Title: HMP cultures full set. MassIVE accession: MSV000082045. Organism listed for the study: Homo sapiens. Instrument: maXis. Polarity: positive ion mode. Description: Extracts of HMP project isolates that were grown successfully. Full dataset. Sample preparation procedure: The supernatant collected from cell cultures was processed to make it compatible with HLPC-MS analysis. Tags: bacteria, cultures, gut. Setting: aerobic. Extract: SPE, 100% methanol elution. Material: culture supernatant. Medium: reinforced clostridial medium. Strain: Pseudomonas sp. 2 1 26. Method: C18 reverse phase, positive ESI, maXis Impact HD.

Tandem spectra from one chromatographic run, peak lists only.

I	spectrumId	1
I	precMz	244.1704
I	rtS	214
| Ion m/z | Int. |
| :-: | :-: |
| 80.9492 | 0.02 |
| 86.0947 | 0.03 |
| 98.0577 | 0.02 |
| 99.9499 | 0.02 |
| 120.0818 | 0.03 |
| 145.0551 | 0.02 |
| 158.0637 | 0.03 |
| 159.0685 | 0.18 |
| 160.0771 | 0.03 |
| 172.0764 | 0.18 |
| 173.0799 | 0.06 |
| 174.0077 | 0.02 |
| 177.0397 | 0.02 |
| 185.0385 | 0.02 |
| 187.0901 | 0.03 |
| 200.1055 | 0.02 |
| 241.0958 | 0.02 |
| 244.1706 | 1.00 |

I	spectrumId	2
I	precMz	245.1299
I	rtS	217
| Ion m/z | Int. |
| :-: | :-: |
| 103.0524 | 0.14 |
| 112.0528 | 0.14 |
| 120.0816 | 1.00 |
| 121.0851 | 0.26 |
| 124.0849 | 0.15 |
| 125.0709 | 0.30 |
| 130.0669 | 0.17 |
| 138.0581 | 0.22 |
| 154.0734 | 0.25 |
| 172.0962 | 0.31 |
| 173.0125 | 0.16 |
| 179.0051 | 0.14 |
| 201.9437 | 0.16 |
| 208.9936 | 0.30 |
| 212.1450 | 0.17 |
| 228.1202 | 0.15 |
| 234.1171 | 0.14 |
| 245.1301 | 0.68 |

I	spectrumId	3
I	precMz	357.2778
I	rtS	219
| Ion m/z | Int. |
| :-: | :-: |
| 81.0689 | 0.29 |
| 86.0617 | 0.21 |
| 95.0858 | 0.12 |
| 98.1045 | 0.11 |
| 109.1024 | 0.26 |
| 119.0876 | 0.13 |
| 133.1022 | 0.30 |
| 135.1186 | 0.23 |
| 146.0804 | 0.11 |
| 147.1200 | 0.14 |
| 149.0948 | 0.16 |
| 161.1333 | 0.25 |
| 163.1418 | 0.15 |
| 175.1498 | 0.29 |
| 215.1847 | 0.11 |
| 221.1556 | 0.18 |
| 252.0511 | 0.10 |
| 357.2811 | 1.00 |

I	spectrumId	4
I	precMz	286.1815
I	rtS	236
| Ion m/z | Int. |
| :-: | :-: |
| 116.0615 | 0.07 |
| 132.0447 | 0.07 |
| 144.0448 | 0.10 |
| 146.0536 | 0.07 |
| 158.0670 | 0.11 |
| 159.0659 | 0.13 |
| 162.0581 | 0.06 |
| 170.0603 | 0.10 |
| 183.0762 | 0.10 |
| 184.0764 | 0.08 |
| 185.0776 | 0.06 |
| 188.0696 | 0.07 |
| 198.0921 | 0.09 |
| 200.1200 | 0.07 |
| 211.1074 | 0.07 |
| 229.9397 | 0.07 |
| 268.1660 | 0.08 |
| 286.1798 | 1.00 |

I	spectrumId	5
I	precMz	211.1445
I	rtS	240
| Ion m/z | Int. |
| :-: | :-: |
| 74.9306 | 0.05 |
| 86.0953 | 0.13 |
| 97.0579 | 0.04 |
| 98.0580 | 0.10 |
| 117.9542 | 0.03 |
| 123.0846 | 0.04 |
| 137.0770 | 0.05 |
| 137.1031 | 0.05 |
| 138.1285 | 0.05 |
| 145.9598 | 0.04 |
| 153.9833 | 0.04 |
| 166.1260 | 0.04 |
| 169.0799 | 0.05 |
| 181.9114 | 0.04 |
| 189.1026 | 0.04 |
| 197.0088 | 0.04 |
| 209.0472 | 0.03 |
| 211.1460 | 1.00 |

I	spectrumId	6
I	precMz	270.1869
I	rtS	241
| Ion m/z | Int. |
| :-: | :-: |
| 139.0720 | 0.10 |
| 152.0662 | 0.09 |
| 153.9941 | 0.11 |
| 159.0660 | 0.33 |
| 168.0802 | 0.21 |
| 170.0587 | 0.21 |
| 171.9166 | 0.09 |
| 183.0603 | 0.08 |
| 184.0773 | 0.54 |
| 185.0836 | 0.31 |
| 186.0903 | 0.15 |
| 189.0185 | 0.12 |
| 200.0853 | 0.10 |
| 209.0526 | 0.09 |
| 211.1464 | 0.12 |
| 254.2142 | 0.11 |
| 268.1652 | 0.09 |
| 270.1849 | 1.00 |

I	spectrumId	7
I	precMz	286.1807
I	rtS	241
| Ion m/z | Int. |
| :-: | :-: |
| 130.0635 | 0.01 |
| 155.0729 | 0.01 |
| 156.0817 | 0.02 |
| 158.0600 | 0.03 |
| 159.0675 | 0.04 |
| 160.0746 | 0.02 |
| 162.0549 | 0.01 |
| 172.0774 | 0.01 |
| 175.0625 | 0.01 |
| 183.0673 | 0.06 |
| 184.0762 | 0.11 |
| 185.0802 | 0.03 |
| 186.0558 | 0.02 |
| 198.0919 | 0.12 |
| 199.0963 | 0.01 |
| 212.1056 | 0.02 |
| 226.1220 | 0.01 |
| 286.1804 | 1.00 |

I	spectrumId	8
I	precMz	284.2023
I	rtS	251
| Ion m/z | Int. |
| :-: | :-: |
| 140.9966 | 0.04 |
| 159.0644 | 0.17 |
| 160.0747 | 0.07 |
| 170.0956 | 0.04 |
| 172.0759 | 0.15 |
| 175.0386 | 0.05 |
| 184.0710 | 0.08 |
| 185.0799 | 0.06 |
| 186.0937 | 0.05 |
| 198.0940 | 0.05 |
| 207.0464 | 0.04 |
| 213.1134 | 0.04 |
| 215.2213 | 0.05 |
| 241.0554 | 0.04 |
| 245.1297 | 0.05 |
| 249.1298 | 0.05 |
| 258.1594 | 0.06 |
| 284.2014 | 1.00 |

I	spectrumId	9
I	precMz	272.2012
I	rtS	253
| Ion m/z | Int. |
| :-: | :-: |
| 120.0446 | 0.01 |
| 130.0664 | 0.02 |
| 159.0675 | 0.19 |
| 160.0729 | 0.02 |
| 168.0786 | 0.01 |
| 172.0758 | 0.12 |
| 173.0813 | 0.03 |
| 183.0704 | 0.01 |
| 184.0755 | 0.08 |
| 185.0800 | 0.02 |
| 186.0911 | 0.02 |
| 270.1860 | 0.06 |
| 272.2010 | 1.00 |

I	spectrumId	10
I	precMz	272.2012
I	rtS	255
| Ion m/z | Int. |
| :-: | :-: |
| 130.0640 | 0.02 |
| 159.0691 | 0.16 |
| 160.0762 | 0.01 |
| 172.0758 | 0.07 |
| 173.0756 | 0.02 |
| 182.0972 | 0.01 |
| 184.0750 | 0.07 |
| 185.0843 | 0.01 |
| 186.0990 | 0.01 |
| 199.0948 | 0.01 |
| 211.1426 | 0.01 |
| 270.1881 | 0.04 |
| 272.2014 | 1.00 |

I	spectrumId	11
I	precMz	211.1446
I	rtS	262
| Ion m/z | Int. |
| :-: | :-: |
| 84.9577 | 0.04 |
| 86.0951 | 0.15 |
| 96.0801 | 0.03 |
| 114.0863 | 0.03 |
| 114.9710 | 0.05 |
| 127.0895 | 0.04 |
| 131.0025 | 0.06 |
| 135.1125 | 0.06 |
| 138.0533 | 0.04 |
| 138.1370 | 0.07 |
| 139.0672 | 0.07 |
| 154.0744 | 0.09 |
| 183.1509 | 0.09 |
| 184.1528 | 0.05 |
| 187.0698 | 0.04 |
| 211.1457 | 1.00 |

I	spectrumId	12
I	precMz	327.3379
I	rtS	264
| Ion m/z | Int. |
| :-: | :-: |
| 83.0858 | 0.08 |
| 95.0840 | 0.07 |
| 97.1001 | 0.07 |
| 130.0573 | 0.07 |
| 137.0990 | 0.06 |
| 142.0117 | 0.06 |
| 258.0189 | 0.06 |
| 267.0985 | 0.12 |
| 277.9745 | 0.07 |
| 278.0768 | 0.05 |
| 281.0587 | 0.08 |
| 285.0540 | 0.05 |
| 285.1098 | 0.06 |
| 303.1202 | 0.08 |
| 309.2900 | 0.07 |
| 310.3122 | 0.49 |
| 321.0804 | 0.06 |
| 327.3348 | 1.00 |

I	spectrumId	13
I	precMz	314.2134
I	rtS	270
| Ion m/z | Int. |
| :-: | :-: |
| 130.0673 | 0.07 |
| 132.0457 | 0.02 |
| 146.0636 | 0.02 |
| 158.0601 | 0.04 |
| 159.0691 | 0.26 |
| 160.0768 | 0.07 |
| 162.0580 | 0.08 |
| 172.0745 | 0.22 |
| 173.0832 | 0.03 |
| 174.0550 | 0.04 |
| 176.0723 | 0.03 |
| 183.0680 | 0.04 |
| 184.0721 | 0.05 |
| 198.0865 | 0.04 |
| 211.1098 | 0.02 |
| 216.1009 | 0.04 |
| 245.1444 | 0.04 |
| 314.2119 | 1.00 |

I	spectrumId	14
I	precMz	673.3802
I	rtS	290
| Ion m/z | Int. |
| :-: | :-: |
| 153.1329 | 0.09 |
| 164.0024 | 0.06 |
| 183.0974 | 0.06 |
| 211.1310 | 0.14 |
| 212.0543 | 0.08 |
| 212.1324 | 0.11 |
| 251.0687 | 0.06 |
| 258.0942 | 0.09 |
| 287.0988 | 0.07 |
| 315.1047 | 0.23 |
| 316.1138 | 0.07 |
| 357.1844 | 0.12 |
| 358.0448 | 0.09 |
| 381.2468 | 0.11 |
| 382.9879 | 0.06 |
| 396.0650 | 0.07 |
| 503.2514 | 0.08 |
| 673.3810 | 1.00 |

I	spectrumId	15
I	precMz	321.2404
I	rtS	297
| Ion m/z | Int. |
| :-: | :-: |
| 87.9436 | 0.09 |
| 96.0912 | 0.08 |
| 125.0577 | 0.06 |
| 132.9988 | 0.06 |
| 167.1164 | 0.07 |
| 181.1608 | 0.09 |
| 240.0878 | 0.09 |
| 243.0316 | 0.08 |
| 245.7853 | 0.05 |
| 246.2138 | 0.07 |
| 261.1144 | 0.09 |
| 263.2392 | 0.09 |
| 283.0724 | 0.04 |
| 299.0862 | 0.05 |
| 303.2317 | 0.13 |
| 304.1489 | 0.07 |
| 319.1953 | 0.09 |
| 321.2409 | 1.00 |

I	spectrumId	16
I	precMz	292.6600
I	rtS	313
| Ion m/z | Int. |
| :-: | :-: |
| 83.0490 | 0.37 |
| 85.0263 | 0.24 |
| 87.0826 | 0.13 |
| 98.9877 | 0.22 |
| 126.0525 | 0.13 |
| 153.0240 | 0.20 |
| 154.9951 | 0.14 |
| 167.0785 | 0.25 |
| 185.0130 | 0.23 |
| 185.0451 | 0.24 |
| 187.0771 | 0.24 |
| 203.0887 | 0.18 |
| 209.0850 | 1.00 |
| 227.0966 | 0.86 |
| 245.1052 | 0.67 |
| 252.0839 | 0.18 |
| 270.1107 | 0.18 |
| 290.1586 | 0.15 |

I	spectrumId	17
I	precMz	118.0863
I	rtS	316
| Ion m/z | Int. |
| :-: | :-: |
| 92.0452 | 0.10 |
| 95.0217 | 0.11 |
| 118.0844 | 1.00 |

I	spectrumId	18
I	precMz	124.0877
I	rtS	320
| Ion m/z | Int. |
| :-: | :-: |
| 84.9603 | 0.15 |
| 101.0309 | 0.18 |
| 106.0708 | 0.05 |
| 124.0861 | 1.00 |

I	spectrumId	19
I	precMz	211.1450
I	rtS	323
| Ion m/z | Int. |
| :-: | :-: |
| 86.0973 | 0.03 |
| 114.1009 | 0.05 |
| 125.9876 | 0.05 |
| 127.0883 | 0.05 |
| 139.1310 | 0.04 |
| 153.0506 | 0.07 |
| 154.0632 | 0.11 |
| 155.1596 | 0.04 |
| 156.1503 | 0.04 |
| 157.0723 | 0.05 |
| 165.0889 | 0.03 |
| 183.1503 | 0.11 |
| 211.1459 | 1.00 |

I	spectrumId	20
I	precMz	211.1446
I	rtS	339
| Ion m/z | Int. |
| :-: | :-: |
| 74.9317 | 0.04 |
| 86.0936 | 0.09 |
| 98.0593 | 0.25 |
| 100.0761 | 0.05 |
| 114.0872 | 0.13 |
| 120.9985 | 0.06 |
| 124.1088 | 0.05 |
| 127.0876 | 0.06 |
| 138.1240 | 0.13 |
| 139.1250 | 0.05 |
| 152.0688 | 0.04 |
| 172.0976 | 0.07 |
| 176.0662 | 0.05 |
| 183.1525 | 0.11 |
| 187.1219 | 0.09 |
| 194.0858 | 0.07 |
| 204.9350 | 0.06 |
| 211.1460 | 1.00 |

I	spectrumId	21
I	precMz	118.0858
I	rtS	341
| Ion m/z | Int. |
| :-: | :-: |
| 76.9354 | 0.10 |
| 77.9302 | 0.06 |
| 94.9412 | 0.11 |
| 118.0856 | 1.00 |

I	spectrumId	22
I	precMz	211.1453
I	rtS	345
| Ion m/z | Int. |
| :-: | :-: |
| 86.0949 | 0.45 |
| 92.0481 | 0.09 |
| 98.0619 | 0.41 |
| 116.9180 | 0.04 |
| 136.0101 | 0.10 |
| 137.1057 | 0.11 |
| 140.1088 | 0.08 |
| 144.0031 | 0.04 |
| 153.0516 | 0.09 |
| 154.0738 | 0.22 |
| 155.0749 | 0.06 |
| 162.0509 | 0.10 |
| 176.0078 | 0.09 |
| 183.1504 | 0.13 |
| 185.1277 | 0.06 |
| 196.1199 | 0.07 |
| 211.1460 | 1.00 |

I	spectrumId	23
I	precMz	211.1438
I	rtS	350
| Ion m/z | Int. |
| :-: | :-: |
| 86.0970 | 0.26 |
| 98.0658 | 0.04 |
| 104.0482 | 0.08 |
| 114.1004 | 0.04 |
| 127.0862 | 0.06 |
| 138.1247 | 0.05 |
| 154.0678 | 0.05 |
| 167.0443 | 0.05 |
| 181.0273 | 0.08 |
| 193.1016 | 0.04 |
| 211.1456 | 1.00 |

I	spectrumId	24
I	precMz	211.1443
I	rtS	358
| Ion m/z | Int. |
| :-: | :-: |
| 86.0980 | 0.16 |
| 94.0513 | 0.05 |
| 98.0658 | 0.06 |
| 114.0910 | 0.11 |
| 115.9619 | 0.04 |
| 131.0023 | 0.05 |
| 137.0797 | 0.06 |
| 138.1266 | 0.04 |
| 153.0647 | 0.05 |
| 154.0687 | 0.07 |
| 166.1264 | 0.06 |
| 168.0922 | 0.08 |
| 183.1503 | 0.11 |
| 185.1690 | 0.05 |
| 211.1469 | 1.00 |

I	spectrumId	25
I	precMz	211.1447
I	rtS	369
| Ion m/z | Int. |
| :-: | :-: |
| 86.0966 | 0.09 |
| 98.0620 | 0.09 |
| 114.0906 | 0.09 |
| 125.9887 | 0.07 |
| 131.9287 | 0.05 |
| 132.9587 | 0.06 |
| 137.0984 | 0.07 |
| 167.1131 | 0.05 |
| 170.9987 | 0.06 |
| 182.9981 | 0.04 |
| 183.1484 | 0.09 |
| 188.0846 | 0.12 |
| 195.1413 | 0.07 |
| 211.1458 | 1.00 |

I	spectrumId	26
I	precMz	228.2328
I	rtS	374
| Ion m/z | Int. |
| :-: | :-: |
| 86.0801 | 0.06 |
| 90.9809 | 0.05 |
| 97.0999 | 0.08 |
| 107.0880 | 0.05 |
| 145.9555 | 0.07 |
| 167.0016 | 0.05 |
| 173.0903 | 0.03 |
| 181.1000 | 0.05 |
| 185.0090 | 0.07 |
| 186.1048 | 0.04 |
| 191.1038 | 0.05 |
| 211.1170 | 0.03 |
| 228.2345 | 1.00 |

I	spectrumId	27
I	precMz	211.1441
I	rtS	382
| Ion m/z | Int. |
| :-: | :-: |
| 86.0948 | 0.26 |
| 86.1150 | 0.09 |
| 140.1450 | 0.06 |
| 168.0005 | 0.07 |
| 183.1545 | 0.15 |
| 211.1469 | 1.00 |

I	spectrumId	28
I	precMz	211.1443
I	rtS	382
| Ion m/z | Int. |
| :-: | :-: |
| 84.9595 | 0.05 |
| 86.0989 | 0.07 |
| 96.0868 | 0.03 |
| 98.0599 | 0.09 |
| 114.0952 | 0.05 |
| 133.9482 | 0.07 |
| 138.1282 | 0.10 |
| 154.0742 | 0.08 |
| 155.0812 | 0.05 |
| 160.0010 | 0.07 |
| 164.1453 | 0.08 |
| 170.0801 | 0.05 |
| 183.1210 | 0.03 |
| 211.1456 | 1.00 |

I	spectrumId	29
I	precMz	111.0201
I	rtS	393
| Ion m/z | Int. |
| :-: | :-: |
| 78.9979 | 0.48 |
| 79.9992 | 0.32 |
| 83.9947 | 0.21 |
| 88.0046 | 1.00 |
| 89.0019 | 0.18 |
| 91.0041 | 0.09 |
| 97.0101 | 0.27 |
| 98.0010 | 0.50 |
| 98.9996 | 0.09 |
| 99.9039 | 0.03 |
| 99.9468 | 0.06 |
| 102.9471 | 0.05 |
| 111.0225 | 0.07 |

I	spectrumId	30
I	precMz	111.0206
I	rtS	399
| Ion m/z | Int. |
| :-: | :-: |
| 78.9958 | 0.08 |
| 79.9974 | 0.16 |
| 83.9958 | 0.13 |
| 87.0054 | 0.06 |
| 88.0041 | 1.00 |
| 89.0008 | 0.06 |
| 93.0009 | 0.07 |
| 97.0097 | 0.38 |
| 97.9999 | 0.19 |
| 98.8707 | 0.06 |
| 98.9937 | 0.06 |
| 99.0100 | 0.05 |
| 100.0165 | 0.11 |
| 103.9426 | 0.04 |
| 106.0137 | 0.08 |

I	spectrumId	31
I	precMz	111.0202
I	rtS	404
| Ion m/z | Int. |
| :-: | :-: |
| 78.9979 | 0.95 |
| 79.9956 | 0.17 |
| 83.9981 | 0.54 |
| 88.0042 | 1.00 |
| 89.0011 | 0.32 |
| 93.0010 | 0.25 |
| 97.0086 | 0.73 |
| 98.0091 | 0.38 |
| 98.9988 | 0.40 |
| 100.0139 | 0.32 |

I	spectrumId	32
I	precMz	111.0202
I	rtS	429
| Ion m/z | Int. |
| :-: | :-: |
| 78.0059 | 0.04 |
| 78.9995 | 0.63 |
| 79.9950 | 0.13 |
| 83.9956 | 0.07 |
| 88.0036 | 1.00 |
| 89.0021 | 0.09 |
| 91.9854 | 0.05 |
| 93.0014 | 0.08 |
| 94.0043 | 0.06 |
| 96.9761 | 0.04 |
| 97.0106 | 0.24 |
| 98.0084 | 0.06 |
| 98.9936 | 0.04 |
| 100.0094 | 0.04 |
| 100.9879 | 0.05 |
| 101.0130 | 0.08 |
| 106.0163 | 0.09 |
| 111.0209 | 0.05 |

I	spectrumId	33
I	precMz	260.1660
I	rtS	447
| Ion m/z | Int. |
| :-: | :-: |
| 117.9588 | 0.06 |
| 146.0649 | 0.07 |
| 147.0642 | 0.06 |
| 148.0672 | 0.06 |
| 152.1438 | 0.08 |
| 168.9158 | 0.06 |
| 175.0565 | 0.06 |
| 175.0838 | 0.08 |
| 176.0671 | 0.11 |
| 188.0724 | 0.09 |
| 194.0148 | 0.05 |
| 200.1079 | 0.07 |
| 222.8759 | 0.07 |
| 231.1084 | 0.05 |
| 243.1039 | 0.08 |
| 253.8997 | 0.05 |
| 255.9033 | 0.06 |
| 260.1641 | 1.00 |

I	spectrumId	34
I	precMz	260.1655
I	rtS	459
| Ion m/z | Int. |
| :-: | :-: |
| 136.0757 | 0.07 |
| 146.0518 | 0.07 |
| 175.0799 | 0.13 |
| 188.0700 | 0.09 |
| 199.9607 | 0.07 |
| 217.8676 | 0.11 |
| 231.1166 | 0.09 |
| 251.8466 | 0.07 |
| 260.1641 | 1.00 |

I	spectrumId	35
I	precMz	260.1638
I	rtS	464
| Ion m/z | Int. |
| :-: | :-: |
| 76.9318 | 0.07 |
| 117.9633 | 0.09 |
| 137.9610 | 0.05 |
| 146.0616 | 0.05 |
| 147.0709 | 0.05 |
| 166.9705 | 0.11 |
| 175.0607 | 0.25 |
| 188.0472 | 0.07 |
| 188.0785 | 0.06 |
| 235.9000 | 0.05 |
| 245.8986 | 0.06 |
| 250.0784 | 0.08 |
| 260.1631 | 1.00 |

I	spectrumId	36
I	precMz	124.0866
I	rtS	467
| Ion m/z | Int. |
| :-: | :-: |
| 108.0440 | 0.04 |
| 124.0874 | 1.00 |

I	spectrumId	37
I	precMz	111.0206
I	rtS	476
| Ion m/z | Int. |
| :-: | :-: |
| 78.9988 | 1.00 |
| 80.0050 | 0.08 |
| 82.0930 | 0.09 |
| 83.9852 | 0.09 |
| 83.9965 | 0.08 |
| 88.0042 | 0.69 |
| 89.0015 | 0.06 |
| 96.9018 | 0.05 |
| 97.0100 | 0.71 |
| 97.0542 | 0.06 |
| 97.9996 | 0.08 |
| 98.9966 | 0.12 |
| 100.0612 | 0.08 |
| 105.9913 | 0.09 |
| 106.0156 | 0.09 |
| 107.0058 | 0.11 |

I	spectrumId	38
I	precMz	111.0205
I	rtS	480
| Ion m/z | Int. |
| :-: | :-: |
| 79.0008 | 0.26 |
| 80.0002 | 0.13 |
| 83.9973 | 0.12 |
| 84.9953 | 0.06 |
| 88.0037 | 1.00 |
| 89.0021 | 0.24 |
| 93.0032 | 0.30 |
| 97.0098 | 0.39 |
| 98.0048 | 0.07 |
| 98.9980 | 0.06 |
| 100.0154 | 0.11 |
| 106.0179 | 0.06 |
| 111.0218 | 0.06 |

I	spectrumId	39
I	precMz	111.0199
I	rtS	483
| Ion m/z | Int. |
| :-: | :-: |
| 78.9993 | 0.28 |
| 79.9969 | 0.08 |
| 83.9965 | 0.13 |
| 88.0047 | 1.00 |
| 88.9981 | 0.10 |
| 89.9995 | 0.03 |
| 97.0099 | 0.35 |
| 98.0011 | 0.23 |
| 106.0195 | 0.08 |

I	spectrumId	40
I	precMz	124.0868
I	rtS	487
| Ion m/z | Int. |
| :-: | :-: |
| 83.0617 | 0.03 |
| 124.0866 | 1.00 |

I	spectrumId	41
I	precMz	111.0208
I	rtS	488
| Ion m/z | Int. |
| :-: | :-: |
| 78.9990 | 0.34 |
| 79.9976 | 0.07 |
| 83.9973 | 0.11 |
| 88.0043 | 1.00 |
| 89.0001 | 0.07 |
| 91.9863 | 0.12 |
| 93.0044 | 0.07 |
| 97.0085 | 0.34 |
| 98.0019 | 0.26 |
| 102.9557 | 0.07 |
| 106.0138 | 0.17 |
| 107.0101 | 0.06 |
| 111.0212 | 0.10 |

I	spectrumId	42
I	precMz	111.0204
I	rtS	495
| Ion m/z | Int. |
| :-: | :-: |
| 78.9978 | 0.15 |
| 79.9978 | 0.09 |
| 83.9937 | 0.04 |
| 88.0030 | 1.00 |
| 93.0024 | 0.07 |
| 97.0075 | 0.24 |
| 97.9851 | 0.12 |
| 98.0060 | 0.04 |

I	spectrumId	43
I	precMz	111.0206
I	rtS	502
| Ion m/z | Int. |
| :-: | :-: |
| 78.9983 | 0.50 |
| 79.9958 | 0.23 |
| 83.9951 | 0.16 |
| 84.9955 | 0.09 |
| 88.0041 | 1.00 |
| 89.0010 | 0.16 |
| 97.0096 | 0.25 |
| 97.9987 | 0.13 |

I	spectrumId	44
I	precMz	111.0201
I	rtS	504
| Ion m/z | Int. |
| :-: | :-: |
| 77.9959 | 0.08 |
| 78.9987 | 0.11 |
| 88.0050 | 1.00 |
| 89.0034 | 0.10 |
| 97.0089 | 0.24 |
| 97.9979 | 0.34 |
| 105.9876 | 0.08 |

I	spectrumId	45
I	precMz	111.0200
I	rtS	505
| Ion m/z | Int. |
| :-: | :-: |
| 78.9996 | 0.47 |
| 83.9961 | 0.22 |
| 88.0046 | 1.00 |
| 89.0002 | 0.29 |
| 92.0529 | 0.13 |
| 96.0038 | 0.11 |
| 97.0095 | 0.48 |
| 98.0065 | 0.10 |
| 101.0114 | 0.05 |
| 106.0189 | 0.14 |
| 109.0179 | 0.14 |

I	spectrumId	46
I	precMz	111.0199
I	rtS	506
| Ion m/z | Int. |
| :-: | :-: |
| 78.9988 | 0.62 |
| 83.9983 | 0.10 |
| 84.9940 | 0.07 |
| 88.0055 | 0.80 |
| 88.0693 | 0.09 |
| 89.0014 | 0.21 |
| 93.0438 | 0.13 |
| 96.0095 | 0.11 |
| 97.0091 | 1.00 |
| 98.0110 | 0.16 |
| 100.0159 | 0.12 |
| 101.0170 | 0.18 |
| 101.0553 | 0.07 |
| 106.0157 | 0.22 |
| 106.9496 | 0.08 |
| 111.0187 | 0.08 |

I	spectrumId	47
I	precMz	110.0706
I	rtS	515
| Ion m/z | Int. |
| :-: | :-: |
| 78.9995 | 0.08 |
| 79.9996 | 0.11 |
| 83.0628 | 0.14 |
| 84.0019 | 0.10 |
| 87.0056 | 0.10 |
| 88.0048 | 0.32 |
| 91.0109 | 0.08 |
| 92.9869 | 0.10 |
| 93.0046 | 0.08 |
| 97.0077 | 0.06 |
| 98.0069 | 0.06 |
| 100.0096 | 0.08 |
| 110.0695 | 1.00 |

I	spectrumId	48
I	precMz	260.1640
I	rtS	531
| Ion m/z | Int. |
| :-: | :-: |
| 90.9744 | 0.38 |
| 115.0564 | 0.41 |
| 119.0679 | 0.38 |
| 146.0624 | 0.57 |
| 147.0724 | 0.44 |
| 175.0640 | 0.78 |
| 176.0521 | 0.37 |
| 188.0733 | 1.00 |
| 206.0224 | 0.19 |
| 209.0486 | 0.30 |
| 219.0693 | 0.25 |
| 244.1353 | 0.33 |

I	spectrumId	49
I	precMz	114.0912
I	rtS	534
| Ion m/z | Int. |
| :-: | :-: |
| 85.9950 | 0.10 |
| 90.0004 | 0.21 |
| 99.0077 | 0.11 |
| 114.0895 | 1.00 |

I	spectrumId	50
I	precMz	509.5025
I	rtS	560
| Ion m/z | Int. |
| :-: | :-: |
| 126.1290 | 0.10 |
| 167.0798 | 0.17 |
| 226.2153 | 0.55 |
| 243.2443 | 0.36 |
| 253.0996 | 0.10 |
| 253.2634 | 0.45 |
| 254.2538 | 0.66 |
| 255.2543 | 0.14 |
| 271.2760 | 0.71 |
| 281.2920 | 0.29 |
| 282.2816 | 1.00 |
| 283.2911 | 0.10 |
| 299.3045 | 0.50 |
| 309.3306 | 0.12 |
| 310.3135 | 0.38 |
| 311.3184 | 0.12 |
| 327.3341 | 0.20 |
| 509.5074 | 0.64 |

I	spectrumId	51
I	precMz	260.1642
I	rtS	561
| Ion m/z | Int. |
| :-: | :-: |
| 85.0642 | 0.06 |
| 90.9772 | 0.10 |
| 105.0333 | 0.05 |
| 146.0550 | 0.07 |
| 146.0747 | 0.08 |
| 152.9836 | 0.04 |
| 161.0470 | 0.05 |
| 161.0923 | 0.04 |
| 175.0600 | 0.21 |
| 177.1339 | 0.05 |
| 185.0839 | 0.05 |
| 186.0555 | 0.05 |
| 188.0702 | 0.05 |
| 200.1145 | 0.05 |
| 215.1028 | 0.06 |
| 227.0438 | 0.05 |
| 241.2011 | 0.04 |
| 260.1636 | 1.00 |

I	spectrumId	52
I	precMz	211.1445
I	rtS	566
| Ion m/z | Int. |
| :-: | :-: |
| 86.0978 | 0.07 |
| 97.0990 | 0.07 |
| 98.0668 | 0.06 |
| 110.0912 | 0.04 |
| 111.0930 | 0.04 |
| 114.0914 | 0.11 |
| 124.0873 | 0.05 |
| 135.1176 | 0.09 |
| 141.1042 | 0.06 |
| 150.1074 | 0.04 |
| 154.0796 | 0.05 |
| 155.0726 | 0.06 |
| 155.1577 | 0.05 |
| 168.1030 | 0.04 |
| 183.1456 | 0.10 |
| 184.1195 | 0.05 |
| 195.1108 | 0.07 |
| 211.1457 | 1.00 |

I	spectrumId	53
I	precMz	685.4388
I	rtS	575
| Ion m/z | Int. |
| :-: | :-: |
| 134.0980 | 0.02 |
| 207.0321 | 0.02 |
| 238.1093 | 0.02 |
| 260.1313 | 0.02 |
| 270.9822 | 0.02 |
| 282.2770 | 0.03 |
| 295.1433 | 0.02 |
| 312.1649 | 0.02 |
| 384.1581 | 0.03 |
| 424.0150 | 0.02 |
| 440.2143 | 0.02 |
| 529.5322 | 0.02 |
| 560.0732 | 0.02 |
| 598.3463 | 0.02 |
| 608.3906 | 0.02 |
| 665.4163 | 0.02 |
| 682.4558 | 0.02 |
| 685.4404 | 1.00 |

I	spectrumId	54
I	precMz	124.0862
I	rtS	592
| Ion m/z | Int. |
| :-: | :-: |
| 83.0590 | 0.02 |
| 84.0518 | 0.01 |
| 95.0855 | 0.01 |
| 98.9622 | 0.01 |
| 105.0643 | 0.01 |
| 106.0509 | 0.01 |
| 107.0575 | 0.03 |
| 121.9513 | 0.01 |
| 124.0864 | 1.00 |

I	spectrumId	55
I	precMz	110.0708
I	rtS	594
| Ion m/z | Int. |
| :-: | :-: |
| 78.9978 | 0.20 |
| 83.9312 | 0.08 |
| 87.0033 | 0.08 |
| 88.0002 | 0.03 |
| 91.0075 | 0.07 |
| 91.0548 | 0.07 |
| 97.0093 | 0.08 |
| 110.0710 | 1.00 |

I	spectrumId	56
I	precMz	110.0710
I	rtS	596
| Ion m/z | Int. |
| :-: | :-: |
| 90.5056 | 0.07 |
| 110.0714 | 1.00 |

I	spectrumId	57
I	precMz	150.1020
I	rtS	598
| Ion m/z | Int. |
| :-: | :-: |
| 80.9464 | 0.16 |
| 85.0770 | 0.10 |
| 92.0495 | 0.06 |
| 108.0737 | 0.06 |
| 109.9113 | 0.07 |
| 110.0842 | 0.10 |
| 110.1348 | 0.07 |
| 118.0507 | 0.08 |
| 122.0651 | 0.11 |
| 124.0860 | 0.11 |
| 133.0801 | 0.22 |
| 134.0698 | 0.10 |
| 134.0969 | 0.11 |
| 150.1040 | 1.00 |

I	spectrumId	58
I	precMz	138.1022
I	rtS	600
| Ion m/z | Int. |
| :-: | :-: |
| 95.0591 | 0.20 |
| 97.0754 | 0.04 |
| 107.0495 | 0.10 |
| 123.0764 | 0.07 |
| 138.1041 | 1.00 |
